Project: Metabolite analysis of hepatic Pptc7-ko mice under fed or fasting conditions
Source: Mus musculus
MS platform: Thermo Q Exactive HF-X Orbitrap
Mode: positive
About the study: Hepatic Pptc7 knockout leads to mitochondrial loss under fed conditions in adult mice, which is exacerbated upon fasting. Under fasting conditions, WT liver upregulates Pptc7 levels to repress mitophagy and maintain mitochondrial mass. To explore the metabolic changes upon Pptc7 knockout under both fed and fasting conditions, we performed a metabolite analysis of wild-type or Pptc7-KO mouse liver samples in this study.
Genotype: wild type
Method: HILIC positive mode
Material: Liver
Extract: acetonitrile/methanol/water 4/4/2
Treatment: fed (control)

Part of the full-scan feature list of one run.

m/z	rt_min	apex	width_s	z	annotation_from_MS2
203.150	15.81	4.7e6	12	1	C8H18N4O2 [M+H]+
203.150	16.17	4.6e6	14	1	C8H19N4O2+
147.113	17.31	2.0e7	10	1
130.086	17.31	6.9e6	10	1	C6H12NO2+
133.097	17.32	8.9e6	10	1
116.071	17.35	6.7e6	10	1	C5H9NO2 [M+H]+
161.128	18.08	5.7e6	12	1	N-Methyllysine, C7H16N2O2 [M+H]+
246.181	18.70	3.8e7	11	1	C11H24N3O3+
138.058	20.21	6.7e6	398	-
189.159	20.53	5.3e6	23	1	C9H21N2O2+
74.097	20.74	4.7e6	470	-
104.993	20.74	4.1e6	148	-
304.299	21.22	1.4e7	12	1	C21H38N+
663.452	21.28	2.1e7	16	1	Tris(2,4-di-tert-butylphenyl)phosphate, C42H63O4P [M+H]+
685.434	21.28	7.1e6	16	1
708.510	21.28	5.6e6	15	1
304.299	22.00	1.3e7	16	1	C21H38N+
663.452	22.01	3.5e7	67	1	Tris(2,4-di-tert-butylphenyl)phosphate, C42H63O4P [M+H]+
680.479	22.01	4.7e6	59	1
105.043	22.20	2.7e7	55	1
79.990	22.20	5.5e6	53	-
114.066	22.25	1.2e7	53	-
685.434	22.25	8.4e6	67	1
136.062	22.47	7.3e6	55	-	C5H6N5+
104.993	22.85	6.1e6	75	-
148.993	22.85	4.9e6	57	1
146.019	22.85	4.6e6	71	1
107.967	22.89	4.7e6	57	-
85.076	23.01	5.7e7	3	-
110.071	23.01	7.7e6	2	-
101.071	23.01	6.2e6	3	-
97.076	23.01	5.1e6	7	-
140.082	23.03	9.1e6	29	1	C6H10N3O+
98.072	23.04	1.4e8	9	1
83.061	23.04	3.2e7	8	1
99.056	23.04	2.3e7	8	1
113.071	23.04	2.1e7	7	1
95.061	23.04	5.9e6	10	1
125.071	23.05	6.7e6	8	-	C6H9N2O+
125.082	23.06	4.2e6	14	1
